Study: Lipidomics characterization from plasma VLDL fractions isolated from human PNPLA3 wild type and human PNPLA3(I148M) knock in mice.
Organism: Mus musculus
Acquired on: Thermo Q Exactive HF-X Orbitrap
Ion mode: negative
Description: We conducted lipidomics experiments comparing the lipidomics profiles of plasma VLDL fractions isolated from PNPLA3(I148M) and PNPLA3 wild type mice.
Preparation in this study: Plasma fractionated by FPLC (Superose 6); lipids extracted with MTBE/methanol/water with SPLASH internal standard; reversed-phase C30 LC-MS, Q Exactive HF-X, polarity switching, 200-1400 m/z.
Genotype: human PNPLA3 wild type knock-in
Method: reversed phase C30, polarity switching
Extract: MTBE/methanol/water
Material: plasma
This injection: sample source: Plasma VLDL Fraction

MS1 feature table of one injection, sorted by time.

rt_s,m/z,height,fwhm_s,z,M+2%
1447,230.0416,1.1e5,35,-,-
1447,315.1425,9.4e4,13,-,-
1448,313.0466,1.4e5,23,-,-
1448,652.6346,1.1e5,6,-,-
1448,308.9163,1.0e5,10,-,-
1448,506.8726,9.4e4,18,-,-
1448,831.8555,9.0e4,8,-,-
1448,457.1671,8.4e4,17,-,-
1448,257.9396,1.5e5,108,-,-
1448,677.6829,1.2e5,16,-,-
1448,781.7550,9.9e4,7,-,-
1448,204.9700,9.0e4,6,-,-
1449,246.9775,1.0e5,9,-,-
1449,468.8975,9.5e4,10,-,-
1449,733.7458,8.7e4,8,-,-
1449,237.0878,8.5e4,10,-,-
1450,594.9636,9.0e4,9,-,-
1452,428.1017,1.3e5,17,-,-
1452,236.9300,1.2e5,31,-,-
1452,304.1267,1.2e5,10,-,-
1452,213.0990,9.4e4,4,-,-
1452,327.0928,8.7e4,9,-,-
1452,578.8699,7.4e4,17,-,-
1452,219.0985,7.4e4,7,-,-
1453,510.8825,1.4e5,39,-,-
1454,521.9151,1.1e5,29,-,-
1454,553.5029,1.1e5,8,-,-
1454,402.9854,9.1e4,11,-,-
1455,440.4197,1.3e5,43,-,-
1455,213.0556,8.8e4,10,-,-
1455,276.1035,8.4e4,18,-,-
1455,201.1493,7.7e4,18,-,-
1455,803.8228,7.4e4,10,-,-
1455,540.5088,6.7e4,6,-,-
1455,641.5985,1.8e5,33,-,-
1455,383.3534,1.2e5,33,-,-
1455,269.1401,1.1e5,21,-,-
1455,367.9072,9.5e4,6,-,-
1455,200.9191,9.2e4,7,-,-
1455,286.1163,8.7e4,24,-,-
1455,456.8980,7.9e4,6,-,-
1456,267.0106,1.2e5,9,-,-
1456,649.6520,1.2e5,12,-,-
1456,443.3733,1.1e5,17,-,-
1456,250.9807,9.0e4,7,-,-
1456,837.8185,8.1e4,6,-,-
1457,442.8950,1.4e5,12,-,-
1457,262.1238,1.3e5,32,-,-
1457,501.4413,1.3e5,14,-,-
1457,202.9287,1.2e5,5,-,-
1457,277.1444,1.1e5,10,-,-
1457,480.9598,9.2e4,11,-,-
1457,421.9431,8.9e4,4,-,-
1457,258.1214,8.3e4,9,-,-
1458,236.1057,1.5e5,133,-,-
1458,497.4403,1.2e5,25,-,-
1458,542.8551,1.1e5,12,-,-
1458,315.1035,1.0e5,4,-,-
1458,736.5864,9.6e4,17,-,-
1458,262.9895,8.8e4,8,-,-
1458,260.8527,8.6e4,8,-,-
1460,212.9108,1.2e5,33,-,-
1460,504.8772,9.2e4,11,-,-
1460,525.4519,9.1e4,5,-,-
1461,709.6749,1.6e5,72,-,-
1461,201.1130,9.8e4,17,-,-
1461,394.9760,9.5e4,23,-,-
1462,507.2078,2.0e5,109,-,-
1462,486.4237,2.0e5,85,-,-
1462,224.9449,1.8e5,45,-,-
1462,303.9141,1.5e5,18,-,-
1462,221.1542,1.2e5,34,-,-
1462,215.1283,8.3e4,5,-,-
1462,439.8892,8.0e4,5,-,-
1462,241.0946,1.6e5,55,-,-
1462,892.8782,1.4e5,53,-,-
1462,544.9673,1.3e5,30,-,-
1462,472.4078,1.2e5,5,-,-
1462,429.3574,1.1e5,37,-,-
1462,358.0868,1.1e5,20,-,-
1462,265.1478,9.7e4,10,-,-
1462,427.1562,9.3e4,7,-,-
1462,255.1100,7.4e4,5,-,-
1463,426.9853,1.2e5,16,-,-
1463,315.0820,1.2e5,9,-,-
1463,920.9096,9.9e4,12,-,-
1463,201.1492,6.1e4,4,-,-
1464,286.1164,9.7e4,9,-,-
1464,317.9654,8.5e4,10,-,-
1464,596.5712,7.9e4,14,-,-
1465,506.8729,1.2e5,17,-,-
1465,229.9160,1.2e5,19,-,-
1466,510.4981,1.2e5,31,-,-
1466,367.9072,1.2e5,21,-,-
1466,292.0901,9.4e4,9,-,-
1467,486.9530,8.0e4,7,-,-
1468,586.8381,1.2e5,40,-,-
1468,444.9733,8.9e4,10,-,-
1469,224.9414,2.0e5,18,-,-
1469,765.7344,1.5e5,43,-,-
1469,663.6677,1.4e5,22,-,-
1469,426.9513,1.3e5,125,-,-
1469,947.9358,1.2e5,9,-,-
1469,213.0991,1.0e5,9,-,-
1469,314.1091,1.0e5,12,-,-
1469,204.9702,9.7e4,10,-,-
1469,243.0604,9.6e4,10,-,-
1469,267.0105,9.6e4,6,-,-
1469,356.1194,8.5e4,8,-,-
1469,470.9135,8.4e4,9,-,-
1469,472.9112,7.8e4,11,-,-
1469,508.8944,1.2e5,22,-,-
1469,300.0816,1.1e5,16,-,-
1469,257.1256,1.0e5,23,-,-
1469,524.5143,1.0e5,5,-,-
1470,557.5035,2.0e5,40,-,-
1470,468.4513,1.3e5,58,-,-
1470,496.4831,1.3e5,23,-,-
1470,246.1212,1.1e5,12,-,-
1470,399.9599,9.8e4,15,-,-
1470,588.8364,9.6e4,15,-,-
1470,345.9831,9.1e4,8,-,-
1471,262.9897,1.0e5,16,-,-
1471,282.0984,9.7e4,7,-,-
1472,798.6078,1.6e5,66,-,-
1472,287.0696,1.5e5,47,-,-
1472,501.4413,1.2e5,38,-,-
1472,456.8983,1.2e5,19,-,-
1472,735.7252,1.1e5,12,-,-
1472,276.1037,1.1e5,11,-,-
1472,362.9413,8.5e4,9,-,-
1472,215.1282,7.6e4,7,-,-
1473,494.9711,1.3e5,24,-,-
1473,262.1239,1.0e5,11,-,-
1473,247.7951,8.8e4,9,-,-
1474,202.9288,1.0e5,21,-,-
1474,649.6522,1.0e5,8,-,-
1474,318.0858,8.7e4,7,-,-
1474,371.9016,8.7e4,16,-,-
1475,311.1692,1.9e5,63,-,-
1475,607.6052,1.8e5,13,-,-
1475,482.4667,1.4e5,86,-,-
1475,249.1499,1.4e5,37,-,-
1475,375.1642,1.4e5,6,-,-
1475,358.0876,1.0e5,10,-,-
1475,241.1445,8.1e4,8,-,-
1475,229.1443,7.9e4,9,-,-
1476,458.8951,1.2e5,47,-,-
1476,527.4449,1.0e5,12,-,-
1476,250.1601,8.2e4,7,-,-
1476,245.9892,1.1e5,16,-,-
1476,510.8830,9.4e4,24,-,-
1476,761.7773,9.1e4,5,-,-
1477,212.9790,2.3e5,50,-,-
1477,472.9365,1.2e5,48,-,-
1478,325.1847,2.0e5,86,-,-
1478,264.9345,1.2e5,31,-,-
1478,791.7874,8.4e4,4,-,-
1479,919.9065,1.4e5,48,-,-
1479,538.5296,1.4e5,12,-,-
1479,262.0752,1.0e5,15,-,-
1480,442.8948,1.3e5,19,-,-
1480,736.5864,1.1e5,10,-,-
1480,556.8717,1.1e5,24,-,-
1480,315.1429,9.5e4,12,-,-
1481,400.1094,9.8e4,10,-,-
1481,345.9831,8.5e4,10,-,-
1481,334.9976,7.2e4,10,-,-
1482,301.1156,2.2e5,38,-,-
1482,500.9068,1.4e5,67,-,-
1482,472.4077,1.2e5,17,-,-
1482,276.1040,1.1e5,5,-,-
1482,215.1284,8.8e4,6,-,-
1483,485.1623,9.9e4,20,-,-
1483,213.0992,9.6e4,21,-,-
1483,506.8734,7.4e4,9,-,-
1483,228.9053,6.7e4,11,-,-
1483,201.1131,9.2e4,38,-,-
1483,244.1067,8.1e4,6,-,-
1484,553.5029,1.1e5,9,-,-
1484,578.8698,9.3e4,9,-,-
1484,534.8672,8.1e4,8,-,-
1484,532.9316,7.9e4,10,-,-
1485,621.6198,1.4e5,10,-,-
1485,456.4150,7.6e4,7,-,-
1486,468.4513,1.5e5,31,-,-
1486,394.9765,1.1e5,12,-,-
1486,682.6441,1.1e5,35,-,-
1486,243.0602,1.0e5,16,-,-
1486,852.9649,9.9e4,7,-,-
1486,457.1672,8.9e4,17,-,-
1487,399.9604,1.1e5,7,-,-
1487,285.9676,8.8e4,10,-,-
1487,378.9190,8.1e4,8,-,-
1487,504.8776,7.0e4,8,-,-
1488,525.4520,1.1e5,8,-,-
1488,227.1152,7.8e4,3,-,-
1488,525.4910,6.9e4,8,-,-
1488,231.0489,6.8e4,9,-,-
1489,273.1207,1.4e5,36,-,-
1489,224.9402,1.2e5,10,-,-
1489,229.9160,8.3e4,4,-,-
1490,892.8782,1.2e5,35,-,-
1490,269.1402,1.2e5,46,-,-
1490,313.0467,1.0e5,47,-,-
1490,791.7867,9.7e4,6,-,-
1490,289.2005,9.1e4,4,-,-
1490,849.8281,8.2e4,9,-,-
1490,208.0728,7.4e4,7,-,-
1491,429.3574,1.2e5,31,-,-
1491,257.9397,1.2e5,17,-,-
1491,367.9074,1.1e5,8,-,-
1491,257.1255,1.0e5,9,-,-
1491,375.1645,1.0e5,12,-,-
1492,635.6360,1.1e5,18,-,-
1492,262.1238,1.0e5,16,-,-
1492,292.0906,9.9e4,20,-,-
1493,492.8566,1.5e5,28,-,-
1493,443.3730,1.2e5,8,-,-
1493,304.1268,1.1e5,19,-,-
1493,215.1284,9.5e4,8,-,-
1494,300.9763,1.4e5,20,-,-
1494,744.5996,1.2e5,5,-,-
1494,262.9896,1.2e5,10,-,-
1495,456.8981,1.3e5,22,-,-
1495,702.5884,1.2e5,30,-,-
1495,542.8556,1.1e5,17,-,-
1495,677.6829,9.3e4,17,-,-
1496,497.4214,1.2e5,19,-,-
1496,548.8831,1.1e5,19,-,-
1496,247.0941,1.1e5,3,-,-
1496,200.9191,1.0e5,39,-,-
1496,426.4047,7.0e4,10,-,-
1496,529.4725,2.0e5,59,-,-
1496,250.9810,1.0e5,14,-,-
1496,719.7304,1.0e5,8,-,-
1496,265.1484,9.2e4,5,-,-
1496,309.1716,7.7e4,8,-,-
1497,725.6925,1.6e5,49,-,-
1497,553.5032,1.3e5,14,-,-
1497,738.7064,9.3e4,15,-,-
1497,484.4468,9.3e4,7,-,-
1497,821.7962,9.2e4,9,-,-
1497,282.0986,7.7e4,7,-,-
1498,255.1102,9.0e4,7,-,-
1499,300.0817,1.8e5,4,-,-
1499,294.1796,1.6e5,106,-,-
1499,314.1091,1.3e5,17,-,-
1499,454.4358,1.1e5,73,-,-
1499,246.9775,9.8e4,10,-,-
1499,371.1690,8.4e4,6,-,-
1500,230.0977,1.3e5,27,-,-
1500,440.4198,1.2e5,42,-,-
1500,204.9701,1.2e5,31,-,-
1500,753.7234,9.3e4,17,-,-
1501,315.0821,1.1e5,10,-,-
1501,229.1443,5.9e4,12,-,-
1502,514.9218,1.4e5,43,-,-
1502,383.3534,1.3e5,28,-,-
1502,852.9651,1.1e5,24,-,-
1502,344.0910,9.6e4,27,-,-
1502,490.9628,9.5e4,24,-,-
1503,707.6942,1.4e5,9,-,-
1503,384.9490,1.2e5,50,-,-
1503,384.0837,1.2e5,35,-,-
1503,508.8940,1.1e5,17,-,-
1503,510.8826,9.7e4,11,-,-
1503,471.9433,9.5e4,8,-,-
1503,621.6201,1.3e5,10,-,-
1503,556.8713,1.2e5,16,-,-
1503,679.6629,1.0e5,11,-,-
1504,891.8750,2.1e5,50,-,-
1504,669.6296,1.3e5,38,-,-
1505,595.5688,1.6e5,48,-,-
1505,273.1208,1.6e5,31,-,-
1505,765.7342,1.4e5,39,-,-
1505,586.8384,1.4e5,34,-,-
1505,426.9854,1.2e5,13,-,-
1505,497.4403,1.0e5,23,-,-
1505,522.9112,9.2e4,21,-,-
1506,588.8357,1.4e5,29,-,-
1506,301.5259,9.6e4,43,-,-
1506,215.1283,8.9e4,5,-,-
1507,244.1067,1.0e5,39,-,-
1507,249.1497,1.0e5,13,-,-
1507,315.1035,1.0e5,20,-,-
1507,398.3732,7.1e4,6,-,-
1508,472.4077,1.2e5,21,-,-
1508,399.9604,1.2e5,18,-,-
1508,257.1256,1.1e5,22,-,-
1508,385.9397,1.0e5,7,-,-
1508,506.8722,9.8e4,18,-,-
1508,719.5882,9.7e4,9,-,-
1508,262.9897,7.9e4,9,-,-
1509,237.0759,1.7e5,49,-,-
1509,623.6001,1.5e5,29,-,-
1509,230.0416,9.7e4,43,-,-
1509,237.0877,8.1e4,9,-,-
1510,333.9386,1.3e5,18,-,-
1510,570.8904,9.8e4,14,-,-
1510,521.9151,9.6e4,19,-,-
1510,460.8921,7.3e4,10,-,-
1510,736.5864,1.1e5,7,-,-
1510,249.2145,1.1e5,5,-,-
1510,216.8628,9.4e4,12,-,-
1510,542.8556,8.6e4,9,-,-
1511,248.8289,1.3e5,86,-,-
1511,202.9287,1.1e5,8,-,-
1511,212.9107,1.0e5,24,-,-
1512,224.9448,1.8e5,10,-,-
1512,892.8791,1.4e5,7,-,-
1512,737.5825,1.4e5,8,-,-
1512,494.9712,1.1e5,30,-,-
1512,504.8768,6.1e4,10,-,-
1513,570.5174,2.3e5,33,-,-
1513,793.7654,1.5e5,8,-,-
1513,553.5031,1.1e5,7,-,-
1513,394.9765,1.1e5,21,-,-
1513,262.9767,8.3e4,7,-,-
1514,250.9645,1.5e5,53,-,-
1514,292.0904,1.0e5,13,-,-
1514,440.4194,9.4e4,10,-,-
1514,548.8828,7.0e4,4,-,-
1515,836.8154,1.8e5,90,-,-
1515,482.4672,1.4e5,13,-,-
1515,400.1090,1.0e5,18,-,-
1515,221.1544,1.0e5,12,-,-
1515,621.6207,8.7e4,9,-,-
1515,535.9354,8.4e4,9,-,-
1516,428.1018,1.6e5,38,-,-
1516,243.0605,1.2e5,24,-,-
1516,594.9639,9.5e4,7,-,-
1516,215.1281,8.2e4,10,-,-
1516,540.5100,7.3e4,6,-,-
1516,753.7240,7.2e4,8,-,-
1517,314.1091,1.3e5,12,-,-
1517,208.0726,9.9e4,52,-,-
1517,490.9629,7.1e4,8,-,-
1517,735.7252,6.8e4,10,-,-
1517,248.7302,1.1e5,7,-,-
1517,213.0992,1.0e5,15,-,-
1518,353.9551,1.8e5,16,-,-
1518,278.1111,1.7e5,8,-,-
1518,253.0891,1.6e5,6,-,-
1518,375.0984,1.4e5,10,-,-
1518,442.8949,1.3e5,26,-,-
1518,219.1097,1.3e5,8,-,-
1518,246.1213,1.1e5,7,-,-
1518,355.1244,1.0e5,8,-,-
1518,245.9894,7.6e4,7,-,-
1518,262.1173,7.4e4,5,-,-
1519,356.1197,2.1e5,7,-,-
1519,390.8712,1.4e5,12,-,-
1519,275.1370,1.3e5,7,-,-
1519,200.9192,9.5e4,15,-,-
1519,349.1404,8.8e4,7,-,-
1519,343.1355,7.7e4,7,-,-
1520,315.1429,2.0e5,8,-,-
1520,311.0979,1.6e5,5,-,-
1520,381.1512,1.5e5,7,-,-
1520,287.1482,1.5e5,5,-,-
1520,792.8614,1.4e5,5,-,-
1520,385.1472,1.4e5,8,-,-
1520,385.1850,1.4e5,6,-,-
1520,304.1269,1.2e5,8,-,-
1520,401.1416,1.1e5,8,-,-
1520,245.1258,1.1e5,4,-,-
1520,300.1316,9.5e4,10,-,-
1520,467.9491,8.9e4,7,-,-
1520,489.9304,8.9e4,14,-,-
1520,355.1374,7.4e4,11,-,-
1520,399.1625,7.2e4,4,-,-
1521,347.1691,2.1e5,9,-,-
1521,397.1465,2.0e5,7,-,-
1521,333.1538,1.7e5,6,-,-
1521,400.9102,1.6e5,6,-,-
1521,468.8976,1.4e5,6,-,-
1521,373.1850,1.3e5,7,-,-
1521,266.9105,1.3e5,8,-,-
1521,285.9676,1.1e5,5,-,-
1521,385.9398,1.0e5,5,-,-
1521,425.1414,1.0e5,5,-,-
1521,345.1535,1.0e5,5,-,-
1521,229.1309,9.9e4,15,-,-
1521,430.9919,9.8e4,4,-,-
1521,301.1637,9.8e4,7,-,-
1521,276.1316,9.6e4,5,-,-
1521,473.2123,8.9e4,6,-,-
1521,582.8818,8.7e4,8,-,-
1521,216.1125,8.5e4,6,-,-
1521,334.8981,8.0e4,9,-,-
1521,469.1671,6.7e4,4,-,-
1522,229.9161,2.1e5,12,-,-
1522,303.9140,2.0e5,11,-,-
1522,439.8894,2.0e5,7,-,-
1522,457.2175,2.0e5,5,-,-
1522,446.9067,1.9e5,6,-,-
1522,272.1371,1.8e5,10,-,-
1522,411.1618,1.7e5,9,-,-
1522,355.1744,1.7e5,6,-,-
